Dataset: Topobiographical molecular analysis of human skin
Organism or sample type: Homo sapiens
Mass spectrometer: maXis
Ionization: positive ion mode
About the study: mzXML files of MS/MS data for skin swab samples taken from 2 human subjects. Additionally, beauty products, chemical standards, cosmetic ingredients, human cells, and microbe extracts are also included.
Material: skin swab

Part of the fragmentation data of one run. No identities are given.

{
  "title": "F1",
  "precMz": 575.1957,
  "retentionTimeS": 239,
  "peakList": [[359.0774, 0.05], [358.0801, 0.14], [340.0670, 0.09], [339.1137, 0.12], [339.0507, 0.05], [338.1059, 0.28], [337.1023, 1.00], [323.1664, 0.04], [261.1084, 0.47], [197.0082, 0.05], [178.9993, 0.07], [160.9876, 0.06]]
}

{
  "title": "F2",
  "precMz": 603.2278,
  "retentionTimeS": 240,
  "peakList": [[367.1390, 0.06], [366.1357, 0.33], [365.1338, 1.00], [261.1094, 0.19]]
}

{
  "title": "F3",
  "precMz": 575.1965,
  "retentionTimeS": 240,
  "peakList": [[365.1333, 0.06], [338.1059, 0.23], [337.1024, 1.00], [262.1072, 0.06], [261.1076, 0.29], [259.0914, 0.04], [137.0580, 0.04]]
}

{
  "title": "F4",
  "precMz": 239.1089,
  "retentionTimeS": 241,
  "peakList": [[164.0756, 0.22], [163.0730, 1.00], [106.0344, 0.07], [105.0320, 0.46]]
}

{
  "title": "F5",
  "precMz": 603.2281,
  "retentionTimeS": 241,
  "peakList": [[367.1386, 0.08], [366.1365, 0.27], [365.1328, 1.00], [261.1078, 0.20]]
}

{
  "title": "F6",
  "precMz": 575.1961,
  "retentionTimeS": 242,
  "peakList": [[340.0704, 0.05], [339.1091, 0.05], [338.1075, 0.23], [337.1025, 1.00], [262.1132, 0.06], [261.1080, 0.35]]
}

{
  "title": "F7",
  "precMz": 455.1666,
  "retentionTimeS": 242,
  "peakList": [[452.2686, 0.44], [452.1812, 0.30], [427.2281, 0.29], [398.2279, 0.27], [337.0988, 0.27], [324.6658, 0.27], [302.1089, 0.37], [296.1226, 0.28], [264.0793, 0.29], [263.1174, 0.27], [261.1067, 1.00], [243.1024, 0.33], [235.1308, 0.27], [183.0481, 0.34], [149.0595, 0.26], [141.1097, 0.27], [135.0730, 0.26], [127.1068, 0.27]]
}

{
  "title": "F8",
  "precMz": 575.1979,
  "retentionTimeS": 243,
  "peakList": [[573.3083, 0.07], [494.2350, 0.06], [369.0466, 0.06], [358.0795, 0.16], [340.1097, 0.05], [340.0675, 0.17], [339.1076, 0.13], [338.1050, 0.22], [337.1009, 1.00], [335.1778, 0.06], [261.1067, 0.69], [241.0701, 0.05], [197.0083, 0.06], [178.9971, 0.07], [175.0332, 0.05], [149.0992, 0.05], [149.0571, 0.05], [125.0974, 0.05]]
}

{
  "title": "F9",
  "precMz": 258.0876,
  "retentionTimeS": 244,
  "peakList": [[240.1282, 0.23], [239.1260, 0.71], [215.0203, 0.04], [178.9999, 0.05], [164.0766, 0.10], [163.0741, 1.00], [160.9884, 0.09], [117.0891, 0.12], [106.0363, 0.05], [105.0320, 0.28]]
}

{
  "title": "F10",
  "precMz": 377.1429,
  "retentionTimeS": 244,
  "peakList": [[359.0510, 0.05], [334.0430, 0.08], [295.0828, 0.13], [279.1104, 0.05], [277.0676, 0.07], [260.0951, 0.06], [259.0990, 0.10], [258.1327, 0.08], [258.0979, 1.00], [257.9666, 0.05], [231.0883, 0.07], [197.0099, 0.10], [191.0527, 0.07], [179.0002, 0.05], [160.9902, 0.07], [154.0770, 0.05], [149.0546, 0.05], [141.0907, 0.05]]
}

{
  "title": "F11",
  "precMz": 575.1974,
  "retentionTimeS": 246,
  "peakList": [[365.1305, 0.05], [339.1120, 0.04], [338.1052, 0.19], [337.1023, 1.00], [262.1097, 0.10], [261.1059, 0.40], [213.1032, 0.05]]
}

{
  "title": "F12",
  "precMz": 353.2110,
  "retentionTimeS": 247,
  "peakList": [[351.2064, 1.00], [336.3142, 0.51], [320.1071, 0.56], [277.2236, 0.49], [265.0266, 0.49], [263.1205, 0.54], [261.1151, 0.47], [241.1193, 0.67], [215.0085, 0.56], [210.1215, 0.54], [181.0442, 0.49], [162.0930, 0.47], [160.9888, 0.63], [147.0564, 0.54], [141.1214, 0.47], [141.0057, 0.47], [117.0652, 0.56], [105.0312, 0.70]]
}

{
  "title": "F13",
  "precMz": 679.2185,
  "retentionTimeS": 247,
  "peakList": [[443.1928, 0.15], [367.1402, 0.06], [366.1360, 0.22], [365.1341, 1.00], [358.0759, 0.05], [353.2289, 0.06], [339.1349, 0.05], [339.1093, 0.05], [338.1029, 0.12], [337.1037, 0.40], [324.1071, 0.04], [323.1664, 0.04], [320.2032, 0.04], [285.0886, 0.05], [277.1448, 0.04], [241.0298, 0.04], [225.1301, 0.04], [217.1185, 0.04]]
}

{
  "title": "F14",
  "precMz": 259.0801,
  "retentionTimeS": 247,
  "peakList": [[249.0529, 0.10], [237.0370, 0.09], [227.1633, 0.11], [217.0783, 0.09], [209.1501, 0.09], [200.1700, 0.22], [199.1667, 1.00], [194.1041, 0.10], [181.1593, 0.09], [163.0720, 0.10], [155.1475, 0.09], [150.0612, 0.12], [139.0718, 0.11], [131.1051, 0.12], [106.0851, 0.15], [105.0328, 0.14], [95.0808, 0.09], [88.0741, 0.10]]
}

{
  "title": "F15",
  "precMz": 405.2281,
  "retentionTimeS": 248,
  "peakList": [[388.2396, 0.27], [387.2354, 1.00], [370.2294, 0.08], [369.2252, 0.23], [246.1378, 0.08], [245.1360, 0.30], [228.1278, 0.05], [227.1266, 0.15], [217.1410, 0.21], [189.1105, 0.05], [171.0990, 0.06], [125.0934, 0.04], [97.0989, 0.06]]
}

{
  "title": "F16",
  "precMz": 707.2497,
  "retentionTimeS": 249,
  "peakList": [[705.2077, 0.10], [686.4742, 0.07], [644.2372, 0.08], [596.0964, 0.07], [552.6721, 0.07], [537.1805, 0.09], [480.2834, 0.07], [435.2332, 0.08], [394.2069, 0.07], [366.1312, 0.25], [365.1332, 1.00], [363.1656, 0.07], [291.1721, 0.07], [258.1135, 0.07], [256.9776, 0.07], [181.0629, 0.07], [165.0885, 0.07], [95.0846, 0.08]]
}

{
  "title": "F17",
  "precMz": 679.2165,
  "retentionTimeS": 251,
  "peakList": [[677.3729, 0.06], [658.2556, 0.04], [629.5762, 0.05], [590.0538, 0.06], [557.6705, 0.04], [485.2213, 0.04], [439.1782, 0.05], [369.2220, 0.07], [367.1463, 0.08], [366.1368, 0.28], [365.2787, 0.05], [365.1348, 1.00], [362.9682, 0.06], [338.1005, 0.14], [337.1023, 0.60], [215.0580, 0.05], [179.1232, 0.04], [163.0705, 0.06]]
}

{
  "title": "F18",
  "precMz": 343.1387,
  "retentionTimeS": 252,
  "peakList": [[323.1877, 0.05], [267.1573, 0.10], [259.1046, 0.05], [226.1215, 0.04], [213.1119, 0.04], [212.9755, 0.04], [178.1294, 0.05], [175.9944, 0.04], [173.0946, 0.05], [164.1039, 0.04], [164.0744, 0.18], [163.0734, 1.00], [160.9459, 0.05], [137.0567, 0.04], [123.0401, 0.05], [106.0345, 0.10], [105.0317, 0.35]]
}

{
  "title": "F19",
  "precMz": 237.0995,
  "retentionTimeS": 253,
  "peakList": [[235.1317, 0.05], [235.1106, 0.06], [227.0942, 0.05], [205.1054, 0.05], [194.0514, 0.05], [190.0646, 0.08], [176.1026, 0.05], [167.0177, 0.05], [163.0739, 1.00], [149.0084, 0.05], [148.1070, 0.06], [147.1142, 0.05], [123.0467, 0.05], [116.0751, 0.05], [115.0734, 0.36], [105.0320, 0.63], [97.0651, 0.20], [91.0475, 0.06]]
}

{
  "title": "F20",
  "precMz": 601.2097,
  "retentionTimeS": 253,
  "peakList": [[599.2072, 0.06], [599.0317, 0.06], [571.5408, 0.06], [566.5532, 0.07], [513.3275, 0.06], [366.1342, 0.32], [365.1339, 1.00], [358.0006, 0.06], [283.1572, 0.06], [277.0911, 0.07], [262.1108, 0.09], [261.1066, 0.15], [260.0912, 0.09], [259.1366, 0.07], [259.0915, 0.55], [188.0989, 0.07], [137.0627, 0.06], [95.0497, 0.06]]
}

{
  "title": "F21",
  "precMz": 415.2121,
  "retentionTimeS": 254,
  "peakList": [[405.6774, 0.19], [398.2244, 0.26], [397.2220, 0.49], [367.1048, 0.19], [344.1362, 0.18], [228.1274, 0.23], [227.1266, 1.00], [199.1780, 0.17], [191.1131, 0.17], [189.1074, 0.63], [185.1115, 0.18], [171.0973, 0.70], [153.0873, 0.22], [143.1052, 0.27], [131.0868, 0.19], [125.0929, 0.19], [107.0862, 0.30], [97.1017, 0.17]]
}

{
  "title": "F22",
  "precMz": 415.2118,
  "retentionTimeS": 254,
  "peakList": [[397.2201, 0.65], [379.2523, 0.32], [375.2096, 0.23], [361.2241, 0.28], [359.2468, 0.27], [296.0881, 0.24], [272.2738, 0.25], [268.1071, 0.32], [261.1084, 0.51], [245.1285, 0.25], [227.1272, 1.00], [223.0942, 0.23], [189.1108, 0.60], [171.0988, 0.70], [146.0671, 0.24], [137.0953, 0.23], [97.0998, 0.24], [93.0714, 0.28]]
}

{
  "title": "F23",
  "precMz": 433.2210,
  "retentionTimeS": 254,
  "peakList": [[416.3545, 0.08], [416.2341, 0.27], [415.2282, 0.92], [398.2197, 0.19], [397.2214, 0.19], [395.3484, 0.08], [293.1397, 0.10], [260.1490, 0.11], [246.1398, 0.18], [245.1360, 1.00], [231.1277, 0.07], [228.1272, 0.09], [227.1260, 0.89], [189.1119, 0.13], [180.0023, 0.08], [171.1024, 0.16], [125.0938, 0.12], [122.0650, 0.08]]
}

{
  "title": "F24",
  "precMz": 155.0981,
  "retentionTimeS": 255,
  "peakList": [[138.1000, 0.05], [137.0930, 0.31], [113.0589, 0.04], [110.1027, 0.10], [109.0994, 1.00], [107.0854, 0.05], [99.0419, 0.05], [95.0839, 0.06], [95.0497, 0.06]]
}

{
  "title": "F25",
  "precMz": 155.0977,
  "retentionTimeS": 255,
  "peakList": [[137.0935, 0.21], [110.1029, 0.09], [109.0994, 1.00], [99.0421, 0.05], [95.0822, 0.10]]
}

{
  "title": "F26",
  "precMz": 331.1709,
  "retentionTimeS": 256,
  "peakList": [[308.1689, 0.08], [304.0885, 0.06], [300.0422, 0.06], [275.1947, 0.07], [273.0189, 0.06], [272.1622, 0.07], [251.0616, 0.08], [228.2131, 0.06], [226.2172, 0.13], [218.1244, 0.08], [207.0748, 0.08], [177.0904, 0.12], [160.1120, 0.07], [151.0638, 0.08], [150.0632, 0.17], [149.0581, 1.00], [106.0352, 0.12], [105.0324, 0.48]]
}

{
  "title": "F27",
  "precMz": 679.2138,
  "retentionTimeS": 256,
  "peakList": [[560.1568, 0.06], [451.2596, 0.05], [378.6603, 0.04], [367.1370, 0.08], [366.1949, 0.08], [366.1390, 0.29], [365.1931, 0.04], [365.1330, 1.00], [343.2036, 0.06], [339.1017, 0.08], [338.1024, 0.19], [337.1039, 0.51], [277.1705, 0.05], [253.0977, 0.04], [248.0966, 0.04], [228.1440, 0.04], [185.0114, 0.05], [170.1010, 0.05]]
}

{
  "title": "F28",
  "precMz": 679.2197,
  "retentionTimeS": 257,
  "peakList": [[378.1151, 0.04], [367.1369, 0.04], [366.1381, 0.19], [365.1333, 1.00], [338.1075, 0.17], [337.1013, 0.51], [263.0721, 0.05], [227.0523, 0.05]]
}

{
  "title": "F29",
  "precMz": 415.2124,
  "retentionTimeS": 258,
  "peakList": [[401.2134, 0.09], [397.2175, 0.66], [396.2762, 0.09], [395.2576, 0.08], [379.2403, 0.10], [277.0912, 0.08], [261.1022, 0.11], [228.1333, 0.12], [227.1260, 1.00], [209.1142, 0.10], [190.1140, 0.13], [189.1086, 0.61], [171.1010, 0.50], [133.0977, 0.09], [125.0947, 0.35], [125.0173, 0.07], [107.0827, 0.11], [97.1037, 0.08]]
}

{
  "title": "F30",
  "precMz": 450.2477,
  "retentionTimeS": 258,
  "peakList": [[447.2384, 0.07], [417.2393, 0.07], [416.2331, 0.19], [415.2302, 1.00], [399.2306, 0.05], [398.2200, 0.07], [397.2173, 0.22], [384.1118, 0.05], [347.1821, 0.05], [319.0693, 0.05], [245.1354, 0.66], [228.1333, 0.08], [227.1252, 0.72], [227.0523, 0.04], [209.0483, 0.05], [189.1102, 0.07], [171.0994, 0.09], [125.0947, 0.06]]
}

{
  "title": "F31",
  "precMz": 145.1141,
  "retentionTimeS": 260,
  "peakList": [[133.9453, 0.12], [129.0348, 0.12], [127.0349, 0.14], [125.0951, 0.14], [120.0765, 0.13], [120.0199, 0.12], [118.0913, 0.12], [117.0891, 1.00], [116.0790, 0.19], [115.0720, 0.49], [109.1167, 0.14], [109.1003, 0.42], [109.0523, 0.17], [105.0780, 0.15], [104.0067, 0.11], [103.0728, 0.87], [99.0796, 0.12], [98.1015, 0.15]]
}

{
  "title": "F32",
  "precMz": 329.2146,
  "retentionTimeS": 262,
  "peakList": [[327.1754, 0.13], [294.1823, 0.11], [293.2081, 0.13], [283.0970, 0.09], [275.2059, 0.09], [195.0935, 0.08], [173.0031, 0.08], [171.1150, 0.08], [157.1224, 0.21], [149.0582, 1.00], [139.0811, 0.09], [128.9875, 0.10], [113.0941, 0.08], [107.0868, 0.08], [105.0733, 0.09], [105.0310, 0.26], [101.0455, 0.09], [91.0494, 0.08]]
}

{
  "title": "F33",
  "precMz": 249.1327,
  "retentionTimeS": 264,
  "peakList": [[247.1250, 1.00], [233.1927, 0.25], [229.0609, 0.16], [227.1092, 0.16], [218.1509, 0.16], [212.1321, 0.19], [211.1285, 0.14], [210.0761, 0.14], [205.0314, 0.15], [190.0674, 0.17], [185.9402, 0.19], [145.1028, 0.16], [133.0989, 0.16], [121.0648, 0.17], [111.0441, 0.15], [107.0066, 0.15], [97.0293, 0.14], [95.0885, 0.19]]
}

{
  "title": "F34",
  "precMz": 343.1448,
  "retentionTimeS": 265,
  "peakList": [[271.0875, 0.04], [164.0745, 0.18], [163.0725, 1.00], [137.0581, 0.07], [110.0950, 0.04], [105.0321, 0.38]]
}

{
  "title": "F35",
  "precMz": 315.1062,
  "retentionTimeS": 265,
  "peakList": [[313.1620, 0.16], [236.1011, 0.04], [185.0844, 0.04], [177.0891, 0.12], [163.0690, 0.05], [150.0607, 0.09], [149.0577, 1.00], [141.0899, 0.04], [106.0340, 0.04], [105.0319, 0.19]]
}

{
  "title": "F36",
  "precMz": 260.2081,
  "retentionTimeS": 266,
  "peakList": [[243.0899, 0.05], [242.2077, 0.09], [228.0901, 0.06], [225.1491, 0.05], [219.1151, 0.05], [217.0716, 0.06], [200.1689, 0.15], [200.0826, 0.06], [199.1675, 0.65], [177.0802, 0.05], [166.0530, 0.05], [155.1462, 0.06], [139.0718, 0.08], [137.1326, 0.05], [107.0884, 0.09], [106.0849, 1.00], [106.0504, 0.05], [88.0730, 0.05]]
}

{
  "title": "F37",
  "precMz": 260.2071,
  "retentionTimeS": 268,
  "peakList": [[242.2063, 0.31], [234.9783, 0.24], [233.0622, 0.24], [200.1688, 0.23], [199.1687, 0.63], [198.1972, 0.23], [197.0150, 0.20], [192.0873, 0.30], [183.1448, 0.20], [181.0468, 0.24], [149.1274, 0.23], [149.0983, 0.21], [145.1012, 0.22], [141.0907, 0.23], [139.1069, 0.20], [129.0643, 0.28], [107.0889, 0.20], [106.0829, 1.00]]
}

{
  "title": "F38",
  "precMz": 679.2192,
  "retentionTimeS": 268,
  "peakList": [[568.1613, 0.04], [565.1749, 0.04], [536.7752, 0.04], [391.1457, 0.04], [368.2181, 0.05], [367.1316, 0.07], [366.1340, 0.27], [365.1329, 1.00], [338.1061, 0.12], [337.3140, 0.04], [337.1020, 0.51], [335.2179, 0.06], [227.1272, 0.06], [199.1023, 0.04], [197.0067, 0.10], [163.0690, 0.04], [146.0888, 0.05], [122.0651, 0.04]]
}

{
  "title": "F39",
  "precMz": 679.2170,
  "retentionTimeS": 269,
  "peakList": [[677.4023, 0.07], [558.0837, 0.05], [503.2567, 0.05], [499.3128, 0.05], [498.4558, 0.05], [479.3210, 0.05], [367.1439, 0.05], [366.1335, 0.37], [365.1324, 1.00], [339.1056, 0.11], [338.1050, 0.21], [337.1024, 0.68], [253.1705, 0.05], [245.0466, 0.05], [177.1093, 0.05], [147.1142, 0.05], [141.0954, 0.05], [119.0491, 0.05]]
}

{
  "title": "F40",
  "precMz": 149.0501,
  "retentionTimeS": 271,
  "peakList": [[142.0488, 0.10], [133.0999, 0.08], [132.0040, 0.06], [121.0261, 0.08], [118.0439, 0.07], [114.9687, 0.08], [107.0477, 0.07], [106.0365, 0.16], [105.0322, 1.00]]
}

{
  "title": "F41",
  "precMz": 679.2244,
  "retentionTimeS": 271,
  "peakList": [[367.1320, 0.06], [366.1368, 0.18], [365.1330, 1.00], [338.1045, 0.15], [337.1029, 0.33]]
}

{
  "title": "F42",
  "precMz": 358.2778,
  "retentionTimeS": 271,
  "peakList": [[332.1452, 0.06], [314.2365, 0.06], [298.2704, 0.11], [268.1982, 0.05], [266.1282, 0.05], [221.0913, 0.05], [213.1148, 0.05], [209.1197, 0.05], [186.1164, 0.05], [179.9997, 0.05], [177.0775, 0.06], [164.0764, 0.10], [163.0727, 1.00], [151.0736, 0.05], [141.0907, 0.05], [109.0980, 0.05], [106.0360, 0.05], [105.0323, 0.46]]
}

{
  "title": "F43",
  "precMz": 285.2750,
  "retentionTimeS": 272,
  "peakList": [[241.2328, 0.21], [240.2298, 1.00]]
}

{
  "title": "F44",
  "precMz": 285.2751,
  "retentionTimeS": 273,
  "peakList": [[257.9890, 0.08], [253.1768, 0.06], [241.2349, 0.27], [240.2310, 1.00], [221.1328, 0.06], [218.1069, 0.07], [209.0623, 0.08], [200.1234, 0.06], [194.0736, 0.06], [187.1485, 0.07], [167.0820, 0.07], [142.0796, 0.07], [139.0999, 0.06], [136.1170, 0.07], [117.0695, 0.06], [111.0777, 0.08], [106.0837, 0.11], [91.0494, 0.06]]
}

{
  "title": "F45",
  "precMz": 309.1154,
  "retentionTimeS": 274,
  "peakList": [[307.1865, 0.78], [307.1472, 0.89], [300.1732, 0.69], [293.1975, 0.61], [242.1082, 0.67], [235.1307, 0.61], [222.1095, 0.83], [218.1421, 0.69], [205.1510, 0.69], [204.0874, 0.67], [201.1092, 1.00], [195.9671, 0.61], [193.1228, 0.81], [183.0749, 0.61], [156.0030, 0.58], [141.0222, 0.64], [111.0421, 0.64], [97.0978, 0.58]]
}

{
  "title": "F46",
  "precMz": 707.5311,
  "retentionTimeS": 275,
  "peakList": [[705.3071, 0.06], [540.1336, 0.05], [537.2035, 0.05], [390.1396, 0.05], [366.2770, 0.05], [366.1411, 0.27], [365.2680, 0.10], [365.1334, 1.00], [363.2106, 0.07], [337.0941, 0.05], [305.7237, 0.05], [283.1538, 0.05], [240.2306, 0.06], [229.0940, 0.05], [229.0639, 0.08], [193.1551, 0.05], [153.0520, 0.05], [119.0855, 0.05]]
}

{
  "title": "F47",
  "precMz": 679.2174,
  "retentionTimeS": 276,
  "peakList": [[561.0844, 0.04], [552.9948, 0.04], [367.1395, 0.07], [366.1361, 0.26], [365.1324, 1.00], [338.1073, 0.09], [337.1022, 0.56], [203.0718, 0.04]]
}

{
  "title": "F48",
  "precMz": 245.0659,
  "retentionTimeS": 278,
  "peakList": [[243.1239, 0.72], [225.1181, 0.81], [210.1013, 0.84], [208.0458, 0.78], [196.9397, 0.59], [191.9302, 0.78], [191.1158, 0.75], [185.0439, 0.69], [167.0382, 0.59], [163.0704, 0.56], [145.0155, 0.56], [143.1043, 0.63], [125.1005, 1.00], [118.9160, 0.59], [114.9559, 0.69], [107.0855, 0.63], [105.0291, 0.72], [97.9913, 0.66]]
}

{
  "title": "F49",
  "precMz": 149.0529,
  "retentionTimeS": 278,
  "peakList": [[142.0203, 0.22], [141.0411, 0.21], [137.0162, 0.26], [129.0596, 0.28], [121.0261, 0.20], [119.0799, 0.18], [110.0074, 0.21], [108.9589, 0.26], [107.0848, 0.20], [105.0320, 1.00]]
}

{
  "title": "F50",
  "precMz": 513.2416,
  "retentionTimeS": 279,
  "peakList": [[469.0778, 0.81], [461.2755, 0.94], [459.2518, 0.64], [440.9968, 0.67], [439.1908, 0.69], [365.1306, 0.64], [334.1011, 0.64], [318.2069, 0.64], [283.1673, 0.67], [271.1497, 0.67], [268.1136, 0.67], [264.1276, 0.72], [261.1072, 1.00], [253.1389, 0.89], [247.1644, 0.67], [209.1169, 0.94], [193.1579, 0.67], [101.0556, 0.64]]
}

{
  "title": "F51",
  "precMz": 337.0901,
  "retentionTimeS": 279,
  "peakList": [[335.2161, 1.00], [335.1825, 0.85], [334.1338, 0.10], [305.0741, 0.11], [288.0493, 0.11], [280.2674, 0.10], [268.0909, 0.11], [268.0616, 0.12], [249.0371, 0.10], [244.1356, 0.11], [222.9340, 0.10], [202.0871, 0.12], [169.1416, 0.12], [168.0445, 0.10], [142.1246, 0.12], [138.0631, 0.12], [111.1196, 0.14], [91.0532, 0.10]]
}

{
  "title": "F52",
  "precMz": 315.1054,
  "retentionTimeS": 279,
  "peakList": [[313.1513, 0.07], [296.1429, 0.06], [295.2151, 0.06], [295.1058, 0.07], [281.2469, 0.06], [280.2342, 0.06], [229.1121, 0.06], [210.1100, 0.07], [207.1035, 0.06], [189.1393, 0.08], [177.0859, 0.10], [155.1078, 0.06], [150.0584, 0.14], [149.0586, 1.00], [109.0607, 0.06], [105.0325, 0.16], [95.0827, 0.07], [86.9960, 0.06]]
}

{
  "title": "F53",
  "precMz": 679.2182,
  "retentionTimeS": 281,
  "peakList": [[677.3581, 0.06], [675.3563, 0.05], [647.5517, 0.05], [401.2286, 0.05], [366.1335, 0.28], [365.1344, 1.00], [338.1053, 0.18], [337.1022, 0.46], [335.2216, 0.11], [335.1760, 0.07], [330.9143, 0.05], [228.1290, 0.05], [222.0353, 0.04], [177.0854, 0.04]]
}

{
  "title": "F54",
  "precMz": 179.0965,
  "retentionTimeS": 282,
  "peakList": [[177.0900, 0.17], [168.0624, 0.14], [167.0227, 0.17], [166.0913, 0.17], [163.1331, 0.17], [162.1081, 0.15], [161.0930, 0.43], [160.9861, 0.13], [156.0376, 0.13], [124.0455, 0.13], [123.0417, 1.00], [119.0829, 0.14], [107.0705, 0.13], [106.0350, 0.14], [105.0658, 0.13], [105.0322, 0.34], [101.0955, 0.14], [91.0532, 0.13]]
}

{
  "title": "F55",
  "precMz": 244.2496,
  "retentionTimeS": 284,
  "peakList": [[229.2143, 0.64], [226.2501, 0.73], [226.2112, 0.61], [222.0205, 0.88], [210.0782, 1.00], [208.1720, 0.70], [202.9585, 0.79], [201.0667, 0.73], [197.0205, 0.61], [185.1037, 0.52], [183.9474, 0.94], [183.0929, 0.64], [171.0994, 0.73], [165.1651, 0.61], [145.0867, 0.61], [107.0436, 0.61]]
}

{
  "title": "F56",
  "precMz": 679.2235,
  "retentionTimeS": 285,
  "peakList": [[677.2642, 0.07], [367.1321, 0.05], [366.1366, 0.30], [365.1323, 1.00], [352.1861, 0.04], [339.1045, 0.07], [338.1021, 0.12], [337.2372, 0.04], [337.1025, 0.47], [226.0468, 0.04], [218.1508, 0.04], [105.0332, 0.05]]
}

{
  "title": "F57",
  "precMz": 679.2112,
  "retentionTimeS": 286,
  "peakList": [[367.1392, 0.05], [366.1380, 0.27], [365.1334, 1.00], [338.1046, 0.14], [337.1030, 0.51], [269.0682, 0.04], [105.0312, 0.05]]
}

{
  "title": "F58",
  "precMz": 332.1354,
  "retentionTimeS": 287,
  "peakList": [[295.2189, 0.06], [294.0561, 0.06], [285.0909, 0.07], [279.2282, 0.11], [275.1156, 0.06], [263.0721, 0.06], [252.2444, 0.07], [252.0613, 0.06], [231.0995, 0.06], [199.0602, 0.05], [183.1017, 0.06], [150.0614, 0.28], [149.0579, 1.00], [137.0976, 0.07], [122.9232, 0.06], [121.0995, 0.06], [110.1033, 0.06], [105.0319, 0.41]]
}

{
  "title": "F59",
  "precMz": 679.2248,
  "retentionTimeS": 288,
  "peakList": [[660.3683, 0.04], [414.2517, 0.04], [387.0592, 0.04], [367.1407, 0.06], [366.1354, 0.26], [365.1327, 1.00], [338.1039, 0.10], [337.1026, 0.56], [335.2187, 0.05], [263.0850, 0.04]]
}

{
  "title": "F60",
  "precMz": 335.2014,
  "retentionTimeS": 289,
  "peakList": [[333.2012, 0.76], [333.1605, 0.29], [289.1234, 0.29], [233.1032, 0.32], [215.0990, 0.28], [198.0378, 0.26], [189.1339, 0.26], [180.9881, 0.26], [163.0767, 0.26], [157.0477, 0.33], [153.0202, 0.29], [151.0773, 0.29], [150.0611, 0.88], [149.0580, 1.00], [113.0920, 0.28], [106.0348, 0.31], [105.0318, 0.45], [101.0636, 0.26]]
}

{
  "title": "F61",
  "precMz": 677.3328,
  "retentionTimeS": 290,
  "peakList": [[675.4114, 0.07], [675.3587, 0.07], [643.3295, 0.07], [622.3341, 0.06], [367.2041, 0.05], [367.1315, 0.07], [366.1385, 0.28], [365.1340, 1.00], [353.2580, 0.05], [338.1050, 0.11], [337.1022, 0.94], [335.2143, 0.17], [318.2105, 0.05], [253.1263, 0.05], [163.0747, 0.15], [133.0983, 0.05], [117.0696, 0.05], [105.0312, 0.07]]
}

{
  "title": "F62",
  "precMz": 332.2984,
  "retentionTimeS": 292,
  "peakList": [[279.2322, 0.09], [270.2770, 0.05], [196.1035, 0.04], [150.0609, 0.23], [149.0582, 1.00], [113.0962, 0.07], [105.0318, 0.24]]
}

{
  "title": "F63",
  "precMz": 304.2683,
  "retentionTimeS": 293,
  "peakList": [[285.2816, 0.68], [279.9180, 0.65], [257.0701, 0.70], [256.2637, 0.76], [254.0887, 0.62], [250.0704, 0.68], [227.1122, 0.70], [225.1480, 0.59], [220.0962, 0.59], [180.0690, 0.81], [171.0292, 0.73], [170.0789, 1.00], [153.1234, 0.59], [149.1323, 0.59], [128.0589, 0.57], [125.0929, 0.70], [118.0849, 0.62], [109.1001, 0.89]]
}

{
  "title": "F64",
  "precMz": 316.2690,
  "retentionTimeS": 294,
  "peakList": [[293.2044, 0.07], [249.0842, 0.06], [234.0436, 0.07], [186.1544, 0.06], [178.0913, 0.10], [177.0878, 0.12], [165.0502, 0.09], [151.0614, 0.06], [150.0612, 0.30], [149.0575, 1.00], [127.1538, 0.06], [121.0655, 0.07], [118.0655, 0.07], [116.9856, 0.06], [112.0794, 0.06], [108.9963, 0.06], [105.0325, 0.53], [91.0532, 0.06]]
}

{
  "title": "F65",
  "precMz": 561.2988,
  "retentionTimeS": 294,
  "peakList": [[544.3130, 0.39], [543.3132, 0.95], [526.3108, 0.19], [525.3001, 0.68], [415.2245, 0.40], [402.2205, 0.20], [401.2151, 0.61], [387.2329, 0.68], [383.2012, 0.32], [374.2251, 0.29], [373.2212, 0.99], [355.2086, 0.59], [261.1044, 0.28], [245.1365, 0.38], [231.1239, 0.42], [227.1258, 1.00], [213.1105, 0.21], [171.0981, 0.24]]
}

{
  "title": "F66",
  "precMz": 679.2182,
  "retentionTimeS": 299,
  "peakList": [[533.6887, 0.05], [522.2225, 0.06], [367.1483, 0.05], [366.1368, 0.35], [365.1329, 1.00], [350.1928, 0.06], [338.1053, 0.19], [337.2019, 0.08], [337.1035, 0.57], [320.2102, 0.05], [257.0955, 0.05], [233.0773, 0.06], [227.1264, 0.05], [227.0553, 0.08], [165.1268, 0.05], [163.1071, 0.08], [160.9887, 0.05], [157.0875, 0.06]]
}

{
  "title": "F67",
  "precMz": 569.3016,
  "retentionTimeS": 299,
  "peakList": [[567.3442, 0.76], [567.2776, 0.60], [566.3723, 0.60], [536.9962, 0.60], [535.3145, 0.88], [527.9766, 0.55], [517.3071, 0.57], [417.1987, 0.57], [365.1260, 0.57], [337.1053, 0.90], [332.1524, 0.55], [304.1163, 0.55], [259.0992, 0.55], [235.1002, 0.55], [191.1075, 0.62], [183.0990, 1.00], [121.0633, 0.55], [107.0877, 0.64]]
}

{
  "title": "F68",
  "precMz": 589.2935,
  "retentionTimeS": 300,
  "peakList": [[572.3140, 0.24], [571.3084, 0.79], [555.3124, 0.13], [554.3032, 0.23], [553.2975, 0.69], [535.2844, 0.16], [416.2334, 0.16], [415.2283, 0.66], [402.2193, 0.34], [401.2141, 1.00], [398.2239, 0.09], [397.2198, 0.21], [384.2086, 0.19], [383.2042, 0.50], [228.1280, 0.13], [227.1255, 0.81], [213.1099, 0.29], [125.0924, 0.15]]
}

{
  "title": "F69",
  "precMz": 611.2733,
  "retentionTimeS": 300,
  "peakList": [[609.3040, 0.46], [599.4356, 0.29], [498.1495, 0.29], [437.2044, 0.49], [319.1864, 0.33], [317.1933, 0.30], [295.1822, 0.32], [227.1196, 1.00], [225.1032, 0.30], [215.0230, 0.29], [211.1342, 0.30], [211.0930, 0.30], [209.1197, 0.33], [171.0994, 0.29], [162.9649, 0.30], [147.1142, 0.28], [125.0939, 0.28], [121.0676, 0.28]]
}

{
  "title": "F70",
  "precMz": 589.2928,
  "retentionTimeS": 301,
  "peakList": [[573.3141, 0.13], [572.3110, 0.17], [571.3079, 0.55], [554.3030, 0.16], [553.2979, 0.35], [415.2285, 0.51], [402.2174, 0.21], [401.2157, 1.00], [397.2179, 0.19], [383.2056, 0.39], [365.1324, 0.16], [231.1206, 0.11], [228.1292, 0.12], [227.1269, 0.35], [213.1105, 0.28], [153.0896, 0.12], [111.0783, 0.14], [107.0847, 0.11]]
}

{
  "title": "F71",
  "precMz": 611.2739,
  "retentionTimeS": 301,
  "peakList": [[609.3155, 0.73], [576.3413, 0.55], [555.6907, 0.50], [444.1837, 0.50], [438.6699, 0.52], [383.2119, 0.48], [365.1303, 1.00], [351.1823, 0.52], [313.0604, 0.55], [301.0901, 0.57], [299.0031, 0.48], [286.1391, 0.55], [266.2060, 0.52], [265.1689, 0.55], [245.1295, 0.48], [220.1404, 0.52], [171.0967, 0.91], [143.0694, 0.57]]
}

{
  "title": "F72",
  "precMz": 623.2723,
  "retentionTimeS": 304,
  "peakList": [[621.3587, 0.60], [544.2214, 0.60], [517.2051, 0.62], [479.2687, 0.55], [465.2102, 0.60], [454.6829, 0.57], [445.2026, 0.57], [403.3222, 0.62], [365.1283, 0.70], [360.0122, 0.72], [346.1788, 0.60], [337.1022, 1.00], [305.1261, 0.62], [253.0724, 0.72], [213.0132, 0.60], [177.0960, 0.62], [135.0775, 0.57], [109.1022, 0.65]]
}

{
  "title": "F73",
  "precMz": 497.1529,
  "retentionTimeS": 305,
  "peakList": [[495.2849, 0.60], [477.2688, 0.38], [426.2340, 0.40], [348.2386, 0.38], [343.1559, 0.41], [329.2384, 0.40], [324.2108, 0.38], [309.1365, 0.41], [278.2043, 0.41], [277.1739, 0.50], [261.1053, 1.00], [245.1151, 0.43], [227.0583, 0.40], [219.0975, 0.41], [213.1265, 0.38], [197.1183, 0.41], [150.1343, 0.41], [149.1056, 0.38]]
}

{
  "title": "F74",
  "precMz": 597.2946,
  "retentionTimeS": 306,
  "peakList": [[595.3376, 1.00], [585.8117, 0.28], [574.7343, 0.24], [559.3344, 0.36], [533.3445, 0.24], [452.6927, 0.27], [317.1158, 0.24], [310.1862, 0.27], [285.0909, 0.24], [245.2023, 0.25], [227.1273, 0.77], [196.1259, 0.27], [175.1094, 0.44], [172.1048, 0.26], [171.1047, 0.37], [155.1029, 0.24], [125.0925, 0.24], [95.0905, 0.29]]
}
